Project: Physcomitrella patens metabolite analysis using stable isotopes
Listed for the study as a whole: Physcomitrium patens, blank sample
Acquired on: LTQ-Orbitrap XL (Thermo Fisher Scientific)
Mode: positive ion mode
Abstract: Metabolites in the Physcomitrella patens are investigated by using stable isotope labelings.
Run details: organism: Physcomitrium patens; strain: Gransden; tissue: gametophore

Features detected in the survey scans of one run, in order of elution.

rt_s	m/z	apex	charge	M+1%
16	199.975	2.2e5	-	-
16	154.990	1.4e5	-	-
16	199.029	1.2e5	-	-
18	201.008	1.9e5	-	-
26	199.975	2.4e5	-	-
33	154.990	1.1e5	-	-
35	172.956	8.6e4	-	-
37	130.008	6.1e4	-	-
40	113.964	9.4e4	-	-
42	110.020	1.3e5	-	-
46	199.975	2.2e5	-	-
60	113.964	9.6e4	-	-
60	172.956	8.4e4	-	-
62	110.020	1.3e5	-	-
75	113.964	8.1e4	-	-
77	171.149	1.6e5	-	-
77	471.246	2.9e4	-	-
89	110.020	9.7e4	-	-
91	171.149	1.4e5	-	-
102	110.020	8.7e4	-	-
102	154.990	6.7e4	-	-
105	171.149	1.5e5	-	-
114	141.959	2.4e5	-	-
137	199.988	2.1e5	-	-
137	154.119	8.5e4	-	-
147	141.959	2.4e5	-	-
149	171.149	1.5e5	-	-
149	154.119	9.0e4	-	-
171	141.959	2.4e5	-	-
176	141.959	2.2e5	-	-
184	199.988	1.1e5	-	-
189	171.149	1.4e5	-	-
201	204.027	6.0e4	-	-
232	262.172	8.0e4	-	-
234	171.149	1.4e5	-	-
234	154.119	1.1e5	1	5
252	279.004	4.7e4	-	-
254	186.956	1.9e5	-	-
254	158.003	1.6e5	-	-
254	154.119	9.9e4	-	-
254	250.051	6.2e4	1	6
267	230.985	3.4e4	-	-
270	233.980	3.0e4	1	16
272	227.035	3.5e4	-	-
278	158.003	1.6e5	-	-
278	223.989	8.5e4	-	-
280	151.031	4.9e4	-	-
280	141.006	3.7e4	-	-
281	132.998	1.7e5	1	14
281	282.006	1.3e5	1	18
281	258.990	5.6e4	1	29
281	304.089	5.3e4	1	15
281	145.009	5.0e4	1	16
281	151.028	3.9e4	-	-
281	418.070	3.8e4	-	-
281	290.012	3.4e4	-	-
281	244.947	3.4e4	-	-
281	130.522	3.0e4	-	-
281	286.958	3.0e4	-	-
283	125.986	2.0e5	-	-
283	267.929	1.7e5	1	16
283	123.040	1.6e5	1	13
283	167.013	1.4e5	-	-
283	272.942	1.4e5	1	14
283	308.955	1.3e5	1	16
283	200.973	1.2e5	1	24
283	309.974	1.1e5	-	-
283	423.955	1.1e5	1	38
283	129.020	1.0e5	-	-
283	157.015	9.8e4	-	-
283	105.003	9.4e4	1	12
283	281.944	8.5e4	-	-
283	239.967	8.2e4	-	-
283	187.082	8.0e4	1	16
283	218.984	7.9e4	-	-
283	114.988	7.4e4	-	-
283	268.948	7.4e4	-	-
283	181.988	7.2e4	-	-
283	140.962	7.1e4	-	-
283	170.066	6.7e4	-	-
283	337.969	6.6e4	-	-
283	283.941	5.4e4	1	21
283	192.062	5.4e4	-	-
283	240.979	5.1e4	1	24
283	139.527	5.0e4	-	-
283	283.026	4.8e4	1	17
283	174.025	4.7e4	-	-
283	310.975	4.2e4	-	-
283	311.972	4.2e4	-	-
283	228.108	4.0e4	-	-
283	240.917	4.0e4	-	-
283	171.992	4.0e4	-	-
283	382.928	3.8e4	-	-
283	349.919	3.7e4	-	-
283	198.042	3.7e4	-	-
283	254.942	3.7e4	-	-
283	269.011	3.4e4	-	-
283	102.034	3.4e4	-	-
283	170.047	3.3e4	-	-
283	155.030	3.3e4	-	-
283	305.960	3.2e4	-	-
283	215.993	3.2e4	-	-
283	220.981	3.2e4	-	-
283	270.946	3.1e4	-	-
283	295.969	3.1e4	-	-
283	242.914	2.9e4	-	-
284	255.939	2.3e5	1	21
284	153.948	2.1e5	-	-
284	296.966	9.4e4	1	21
284	126.999	5.8e4	1	12
284	126.937	4.5e4	-	-
284	152.951	4.4e4	-	-
284	169.026	4.0e4	-	-
292	244.166	1.4e5	-	-
292	245.169	4.3e4	-	-
295	250.051	6.6e4	-	-
295	172.956	3.7e4	-	-
299	158.961	1.0e5	-	-
299	199.975	8.2e4	1	4
302	154.119	8.5e4	1	5
302	262.172	6.0e4	1	7
302	227.035	4.2e4	-	-
302	209.964	3.0e4	-	-
304	147.113	6.7e4	-	-
304	279.004	4.8e4	-	-
304	191.954	4.2e4	-	-
304	230.985	3.1e4	-	-
307	212.176	2.4e5	-	-
307	213.179	8.3e4	1	26
307	320.229	4.4e4	1	29
309	130.086	4.2e4	-	-
309	149.120	3.6e4	-	-
311	171.149	1.3e5	-	-
314	164.074	2.0e5	-	-
314	165.077	9.4e4	-	-
314	201.993	6.1e4	-	-
314	102.055	3.3e4	-	-
316	139.915	1.5e5	-	-
316	268.855	1.0e5	-	-
316	156.077	9.4e4	-	-
316	157.080	3.3e4	-	-
318	352.816	1.4e5	-	-
318	223.876	1.3e5	-	-
318	106.950	1.2e5	-	-
318	475.760	9.3e4	-	-
318	140.011	8.9e4	-	-
318	307.837	8.0e4	-	-
318	202.030	7.5e4	-	-
318	280.818	4.5e4	-	-
318	543.748	3.9e4	-	-
318	393.797	3.6e4	-	-
318	459.786	3.4e4	-	-
318	203.033	3.3e4	-	-
318	477.759	3.3e4	-	-
318	375.825	3.2e4	-	-
318	141.014	3.0e4	-	-
320	559.722	1.2e5	-	-
320	510.784	9.9e4	-	-
320	391.799	9.1e4	-	-
320	426.822	8.1e4	-	-
320	429.240	6.9e4	1	27
320	764.666	6.8e4	-	-
320	727.645	6.6e4	-	-
320	561.720	6.5e4	-	-
320	520.739	6.1e4	-	-
320	258.899	5.7e4	-	-
320	680.705	4.9e4	-	-
320	604.701	4.7e4	-	-
320	729.643	3.8e4	-	-
320	287.162	3.2e4	-	-
320	856.585	3.0e4	-	-
321	106.951	1.6e5	-	-
321	678.707	1.2e5	-	-
321	762.668	1.2e5	-	-
321	846.630	1.0e5	-	-
321	594.745	9.8e4	-	-
321	821.622	9.2e4	1	69
321	848.628	7.1e4	-	-
321	436.778	6.3e4	-	-
321	643.683	6.1e4	-	-
321	342.861	6.0e4	-	-
321	530.754	5.6e4	-	-
321	1016.551	5.3e4	-	-
321	1014.553	4.9e4	-	-
321	311.077	4.7e4	-	-
321	209.105	3.9e4	-	-
321	446.793	3.9e4	-	-
321	512.782	3.8e4	-	-
323	190.163	2.2e5	-	-
323	360.833	1.9e5	-	-
323	828.610	1.9e5	-	-
323	870.591	1.8e5	-	-
323	1116.487	1.5e5	1	22
323	702.667	1.5e5	-	-
323	1114.489	1.2e5	1	31
323	782.638	1.1e5	-	-
323	866.600	1.1e5	-	-
323	930.591	9.7e4	-	-
323	227.116	9.1e4	-	-
323	820.623	8.4e4	-	-
323	698.676	8.4e4	-	-
323	191.166	7.9e4	-	-
323	932.589	7.8e4	-	-
323	905.584	7.3e4	-	-
323	906.583	7.3e4	1	61
323	872.091	7.2e4	1	55
323	192.910	7.2e4	-	-
323	1034.523	7.0e4	-	-
323	990.544	6.9e4	-	-
323	736.661	6.7e4	-	-
323	830.110	6.6e4	-	-
323	737.660	6.6e4	1	62
323	989.545	6.2e4	-	-
323	904.585	5.9e4	-	-
323	988.546	5.6e4	-	-
323	811.606	5.5e4	-	-
323	1038.514	5.4e4	-	-
323	619.705	5.4e4	1	64
323	201.089	5.2e4	-	-
323	956.053	5.2e4	1	79
323	126.921	5.1e4	-	-
323	122.921	5.0e4	-	-
323	1100.512	4.8e4	-	-
323	1198.451	4.8e4	-	-
323	762.130	4.5e4	-	-
323	829.112	4.4e4	-	-
323	804.110	4.3e4	1	51
323	596.743	4.3e4	-	-
323	895.568	4.2e4	-	-
323	1080.495	4.1e4	-	-
323	813.604	3.8e4	-	-
323	273.136	3.7e4	-	-
323	688.662	3.3e4	-	-
323	652.700	3.3e4	-	-
323	1041.015	3.2e4	-	-
323	1098.514	3.1e4	-	-
323	575.106	3.0e4	-	-
323	704.168	2.9e4	-	-
324	1132.460	2.4e5	1	46
324	669.673	2.3e5	1	48
324	913.570	2.3e5	1	81
324	786.629	2.3e5	-	-
324	1030.527	2.2e5	1	35
324	668.674	2.2e5	-	-
324	920.558	2.1e5	-	-
324	1006.518	2.1e5	1	50
324	1050.497	2.0e5	-	-
324	955.551	2.0e5	1	79
324	1005.519	2.0e5	-	-
324	744.648	1.7e5	-	-
324	997.532	1.7e5	1	86
324	168.930	1.6e5	-	-
324	1089.480	1.6e5	1	87
324	703.667	1.6e5	1	55
324	122.926	1.6e5	-	-
324	912.571	1.4e5	-	-
324	378.805	1.3e5	-	-
324	1039.513	1.3e5	1	98
324	954.552	1.3e5	-	-
324	661.686	1.2e5	1	44
324	838.097	1.2e5	1	70
324	660.687	1.1e5	-	-
324	210.882	9.8e4	-	-
324	950.561	9.6e4	-	-
324	1124.474	9.2e4	-	-
324	651.796	8.8e4	-	-
324	1082.493	8.4e4	-	-
324	231.989	8.1e4	1	28
324	1123.475	7.7e4	-	-
324	964.040	6.6e4	-	-
324	788.129	6.5e4	-	-
324	315.950	6.2e4	-	-
324	614.715	6.2e4	-	-
324	399.911	6.2e4	-	-
324	228.119	6.0e4	-	-
324	567.834	6.0e4	-	-
324	1173.442	5.7e4	-	-
324	914.072	5.7e4	1	72
324	1088.482	5.6e4	-	-
324	921.060	5.5e4	-	-
324	483.873	5.4e4	-	-
324	194.033	5.1e4	-	-
324	548.726	5.1e4	-	-
324	1073.507	5.1e4	1	98
324	998.033	4.9e4	1	86
324	735.757	4.4e4	-	-
324	188.629	4.3e4	-	-
324	198.043	4.3e4	-	-
324	1208.437	4.3e4	-	-
324	1122.476	4.2e4	-	-
324	745.150	4.2e4	-	-
324	542.750	4.0e4	-	-
324	1000.529	3.6e4	-	-
324	122.930	3.1e4	-	-
324	316.953	3.0e4	-	-
326	965.538	2.3e5	-	-
326	290.853	2.1e5	-	-
326	797.615	2.0e5	-	-
326	1130.462	2.0e5	1	67
326	206.889	1.7e5	-	-
326	1216.422	1.5e5	-	-
326	1004.520	1.4e5	-	-
326	880.078	1.1e5	-	-
326	796.116	1.0e5	1	75
326	922.059	9.7e4	1	75
326	1214.423	9.4e4	1	63
326	753.136	9.4e4	-	-
326	754.135	8.4e4	-	-
326	837.098	7.3e4	-	-
326	795.117	6.8e4	-	-
326	1007.021	6.7e4	2	155
326	712.155	6.6e4	-	-
326	458.780	6.4e4	-	-
326	711.156	6.3e4	-	-
326	879.079	5.7e4	-	-
326	107.171	5.5e4	-	-
326	188.632	4.8e4	-	-
326	1052.495	4.7e4	-	-
326	846.091	4.6e4	-	-
326	188.625	4.6e4	-	-
326	632.687	4.3e4	-	-
326	188.635	4.3e4	-	-
326	897.566	4.3e4	-	-
326	198.045	4.2e4	-	-
326	188.621	4.2e4	-	-
326	188.641	4.1e4	-	-
326	188.618	4.0e4	-	-
326	772.623	4.0e4	-	-
326	188.615	3.9e4	-	-
326	645.681	3.7e4	-	-
326	1089.983	3.6e4	-	-
326	188.611	3.4e4	-	-
326	294.849	3.3e4	-	-
326	188.646	3.3e4	-	-
326	979.530	3.2e4	-	-
327	252.034	2.4e5	-	-
327	335.996	2.3e5	-	-
327	297.036	1.9e5	-	-
327	420.952	1.5e5	-	-
327	501.980	1.2e5	-	-
327	707.858	1.1e5	1	42
327	235.057	1.1e5	-	-
327	261.146	9.6e4	-	-
327	336.990	8.7e4	-	-
327	669.903	8.3e4	-	-
327	298.040	6.7e4	-	-
327	464.727	5.9e4	-	-
327	122.928	5.5e4	-	-
327	585.941	5.4e4	-	-
327	548.688	5.1e4	-	-
327	632.649	5.0e4	-	-
327	791.820	4.8e4	-	-
327	188.638	4.4e4	-	-
327	716.611	4.3e4	-	-
327	532.703	3.4e4	-	-
327	188.649	3.1e4	-	-
329	373.239	2.4e5	-	-
329	380.062	2.4e5	1	31
329	418.018	1.9e5	1	39
329	177.126	1.9e5	-	-
329	380.765	8.7e4	-	-
329	296.804	8.6e4	-	-
329	225.874	3.8e4	-	-
331	305.154	2.2e5	-	-
331	139.915	1.3e5	-	-
331	212.842	1.2e5	-	-
331	306.157	8.9e4	-	-
331	200.130	8.5e4	-	-
331	143.573	5.7e4	-	-
331	307.160	3.9e4	-	-
333	232.980	2.3e5	-	-
333	182.985	2.1e5	-	-
333	141.959	2.0e5	-	-
333	241.059	1.9e5	-	-
333	174.886	1.1e5	-	-
333	158.003	7.5e4	-	-
333	286.140	5.8e4	-	-
333	238.092	5.6e4	-	-
335	186.956	1.1e5	-	-
335	158.961	6.7e4	-	-
337	320.145	1.0e5	-	-
337	298.993	9.0e4	-	-
337	174.896	8.3e4	-	-
337	144.006	6.8e4	-	-
337	321.149	6.5e4	-	-
337	142.026	6.0e4	-	-
337	260.053	5.5e4	-	-
337	299.996	4.4e4	-	-
337	306.949	3.6e4	-	-
337	322.152	3.2e4	-	-
339	172.020	1.4e5	-	-
339	238.103	1.3e5	-	-
339	393.091	1.3e5	-	-
339	265.123	1.2e5	-	-
339	366.080	1.2e5	-	-
339	108.057	1.1e5	-	-
339	239.107	1.1e5	-	-
339	367.083	1.1e5	1	36
339	265.129	1.0e5	-	-
339	394.094	1.0e5	-	-
